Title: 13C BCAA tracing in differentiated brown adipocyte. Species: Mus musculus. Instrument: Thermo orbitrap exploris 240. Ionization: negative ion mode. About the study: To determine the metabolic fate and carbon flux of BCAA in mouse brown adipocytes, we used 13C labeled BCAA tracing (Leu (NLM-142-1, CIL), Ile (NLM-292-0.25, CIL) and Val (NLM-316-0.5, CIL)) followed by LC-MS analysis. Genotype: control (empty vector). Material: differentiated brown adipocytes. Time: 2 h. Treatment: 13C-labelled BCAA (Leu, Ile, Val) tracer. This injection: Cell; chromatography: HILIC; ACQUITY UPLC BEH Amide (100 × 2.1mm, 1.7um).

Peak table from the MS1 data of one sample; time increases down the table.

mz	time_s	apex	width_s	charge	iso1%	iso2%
285.0105	160	1.4e5	18	-	-	-
270.0885	160	9.7e4	19	-	-	-
204.9466	160	8.1e4	20	-	-	-
144.9674	161	4.4e5	26	-	-	-
298.9627	161	3.5e5	18	-	-	-
267.0723	161	1.8e5	11	-	-	-
80.9652	161	1.5e5	23	-	-	-
93.9730	161	7.1e4	13	-	-	-
223.0824	162	3.8e5	10	-	-	-
171.0430	162	2.3e5	10	-	-	-
187.9605	162	1.4e5	24	-	-	-
253.0315	162	1.0e5	39	-	-	-
280.9231	162	9.9e4	20	-	-	-
86.9984	162	9.7e4	14	-	-	-
202.0609	162	9.4e4	10	-	-	-
87.0184	162	8.1e4	12	-	-	-
202.0940	162	7.9e4	17	-	-	-
87.0189	162	7.6e4	24	-	-	-
213.9840	162	7.2e4	12	-	-	-
195.0875	163	1.0e6	4	-	-	-
137.0915	163	3.9e5	25	-	-	-
131.0714	163	3.5e5	28	-	-	-
182.9966	163	1.7e5	23	-	-	-
417.0027	163	1.6e5	19	-	-	-
87.0149	163	1.5e5	14	-	-	-
114.9948	163	1.4e5	31	-	-	-
300.9880	163	1.1e5	18	-	-	-
86.9953	163	7.4e4	15	-	-	-
160.9413	163	7.2e4	26	-	-	-
279.0294	164	3.6e5	72	-	-	-
239.0773	164	2.4e5	13	-	-	-
99.0087	164	2.3e5	10	-	-	-
112.0041	164	2.2e5	54	-	-	-
215.0329	164	1.3e5	12	-	-	-
193.0256	164	1.2e5	15	-	-	-
250.0570	164	1.1e5	10	-	-	-
173.0400	164	9.2e4	9	-	-	-
221.0180	164	7.4e4	18	-	-	-
266.0600	164	2.2e5	23	-	-	-
483.2731	164	1.4e5	14	-	-	-
237.0552	164	1.0e5	10	-	-	-
105.0194	165	2.6e5	11	-	-	-
165.0782	166	2.4e5	12	-	-	-
279.0100	166	1.9e5	18	-	-	-
184.9858	166	1.2e5	28	-	-	-
96.0091	166	9.2e4	18	-	-	-
139.9910	166	7.6e4	20	-	-	-
177.0227	167	3.3e5	20	1	14	-
170.0152	167	1.4e5	24	-	-	-
285.1193	167	1.1e5	11	-	-	-
295.0862	167	9.9e4	14	-	-	-
218.9885	167	7.8e4	7	-	-	-
84.0091	168	4.6e5	4	-	-	-
481.2574	168	3.6e5	12	-	-	-
176.0023	168	2.7e5	13	-	-	-
229.0204	168	2.3e5	24	-	-	-
87.0142	168	1.4e5	20	-	-	-
257.0154	169	1.4e5	20	-	-	-
124.9841	169	1.1e5	56	-	-	-
87.0236	169	7.5e4	11	-	-	-
159.9686	169	6.9e4	9	-	-	-
163.0401	170	2.9e5	20	-	-	-
149.0455	170	1.8e5	3	-	-	-
272.9931	170	1.3e5	20	-	-	-
282.0468	170	7.5e4	30	-	-	-
294.0833	170	5.3e5	11	-	-	-
127.0013	170	2.2e5	20	-	-	-
291.0837	170	7.3e4	8	-	-	-
269.0628	171	4.2e5	10	-	-	-
237.0617	171	4.2e5	20	-	-	-
242.0438	171	3.7e5	11	1	10	40
164.0214	171	3.3e5	31	-	-	-
87.0127	171	2.6e5	13	-	-	-
185.0222	171	2.2e5	8	-	-	-
239.9702	171	9.0e4	34	-	-	-
482.2608	171	8.8e4	14	-	-	-
202.0737	172	4.5e5	11	-	-	-
114.0197	172	3.5e5	11	-	-	-
147.0663	172	1.0e5	23	-	-	-
244.9981	173	2.8e5	19	-	-	-
149.0455	173	2.2e5	3	-	-	-
207.9535	173	1.0e5	29	-	-	-
212.0412	173	8.5e4	11	-	-	-
237.0982	173	7.4e4	8	-	-	-
206.0672	173	7.2e4	8	-	-	-
251.0151	174	1.6e5	22	-	-	-
418.0690	174	1.1e5	21	-	-	-
161.0455	174	1.1e5	35	-	-	-
185.0223	175	2.3e5	8	-	-	-
262.0570	175	2.1e5	26	-	-	-
186.0773	175	8.6e4	60	-	-	-
187.0194	175	9.1e4	14	-	-	-
182.0129	176	1.3e5	7	-	-	-
289.1018	176	1.2e5	24	-	-	-
283.1037	177	4.5e5	11	1	13	-
238.0934	178	9.9e4	11	-	-	-
282.0094	178	8.7e4	8	-	-	-
258.0833	179	1.4e5	11	-	-	-
203.0325	179	8.7e4	9	-	-	-
143.0714	179	8.7e4	16	-	-	-
127.0167	179	7.3e4	13	-	-	-
159.0299	179	6.8e5	24	1	7	-
117.0194	179	6.5e5	25	-	-	-
84.0091	179	4.7e5	27	-	-	-
241.0930	179	1.6e5	11	-	-	-
178.0439	179	7.3e4	25	-	-	-
76.0396	180	4.3e5	8	-	-	-
129.0194	180	2.4e5	33	-	-	-
257.0782	180	1.5e5	7	-	-	-
237.0437	180	7.4e4	9	-	-	-
332.1467	181	1.4e5	11	-	-	-
320.0738	181	1.0e5	9	-	-	-
173.9575	181	7.1e4	18	-	-	-
293.0549	181	7.1e4	8	-	-	-
99.0088	182	4.3e5	25	-	-	-
310.1161	182	1.1e5	9	-	-	-
128.0176	182	7.8e4	8	-	-	-
177.0405	183	9.5e5	25	-	-	-
223.0200	183	2.6e5	20	-	-	-
166.0146	183	1.7e5	21	-	-	-
254.9612	183	1.4e5	18	-	-	-
259.0438	183	8.2e4	19	-	-	-
240.0362	184	5.0e5	50	-	-	-
117.0558	184	3.7e5	8	-	-	-
91.0400	184	2.1e5	11	-	-	-
199.0380	184	2.0e5	11	-	-	-
122.0725	184	1.8e5	7	-	-	-
203.0232	184	1.7e5	20	-	-	-
365.1173	184	1.6e5	16	1	18	-
485.1602	184	1.3e5	8	-	-	-
314.9280	184	1.1e5	19	-	-	-
281.0892	184	8.8e4	8	-	-	-
503.2071	184	8.7e4	6	-	-	-
255.1000	184	7.2e4	9	-	-	-
156.9909	184	3.5e5	21	-	-	-
101.9809	184	1.3e5	26	-	-	-
72.0091	184	9.9e4	28	-	-	-
119.0170	185	2.4e5	25	-	-	-
243.0962	185	2.0e5	13	1	22	-
202.0728	185	2.0e5	11	-	-	-
158.0611	185	1.5e5	38	-	-	-
392.0895	185	1.4e5	9	-	-	-
169.0618	185	1.3e5	11	-	-	-
299.0064	185	1.0e5	17	-	-	-
305.0234	185	7.1e4	19	-	-	-
287.0862	186	4.9e5	14	1	16	-
204.0666	186	3.7e5	7	1	11	-
190.0180	186	3.5e5	6	-	-	-
300.0397	186	2.9e5	15	-	-	-
389.1150	186	2.1e5	10	1	24	-
235.9738	186	1.5e5	27	-	-	-
309.1083	186	1.4e5	10	-	-	-
209.0668	186	1.2e5	23	-	-	-
229.1346	186	1.0e5	10	-	-	-
143.9915	187	1.9e5	18	-	-	-
403.1000	187	1.3e5	9	-	-	-
267.1086	187	1.0e5	11	-	-	-
154.9474	187	1.0e5	18	-	-	-
156.9986	187	9.5e4	33	-	-	-
232.9248	188	2.2e5	19	-	-	-
179.0381	188	3.9e5	24	-	-	-
172.9579	189	6.5e5	19	-	-	-
209.9690	189	1.8e5	10	-	-	-
202.0266	189	1.5e5	21	-	-	-
254.9486	189	8.9e4	16	-	-	-
310.9022	189	8.1e4	18	-	-	-
283.0288	189	7.3e4	17	-	-	-
236.9924	190	2.5e5	17	1	15	20
149.0456	190	2.1e5	19	-	-	-
166.0145	190	1.6e5	9	-	-	-
129.0558	190	1.6e5	15	-	-	-
156.0014	190	1.4e5	34	-	-	-
99.0064	190	1.3e5	18	-	-	-
196.9943	190	1.3e5	20	-	-	-
232.9791	190	1.0e5	16	-	-	-
219.9776	190	7.8e4	18	-	-	-
341.1449	191	2.0e5	10	1	14	-
162.9399	191	1.6e5	25	-	-	-
218.0065	191	9.2e4	22	-	-	-
165.0671	191	7.1e4	13	-	-	-
121.0507	192	2.3e5	7	-	-	-
181.0718	192	1.8e5	7	-	-	-
167.8364	192	1.6e5	6	-	-	-
204.9245	192	1.1e5	25	-	-	-
109.0408	192	1.1e5	24	-	-	-
223.0588	192	8.4e4	5	-	-	-
92.9280	193	5.9e5	3	-	-	-
97.0659	193	2.9e5	7	-	-	-
225.9267	193	1.8e5	18	-	-	-
141.0557	193	1.3e5	7	-	-	-
94.9251	193	8.4e5	2	-	-	-
116.9725	193	3.5e5	18	-	-	-
177.9056	193	1.3e5	5	-	-	-
365.0705	193	1.1e5	16	-	-	-
198.9077	193	1.1e5	7	-	-	-
179.9026	193	8.8e4	6	-	-	-
305.0968	194	7.7e5	4	1	15	-
121.9441	194	3.8e5	7	-	-	-
223.0824	194	3.8e5	6	1	10	-
192.9586	194	2.2e5	6	-	-	-
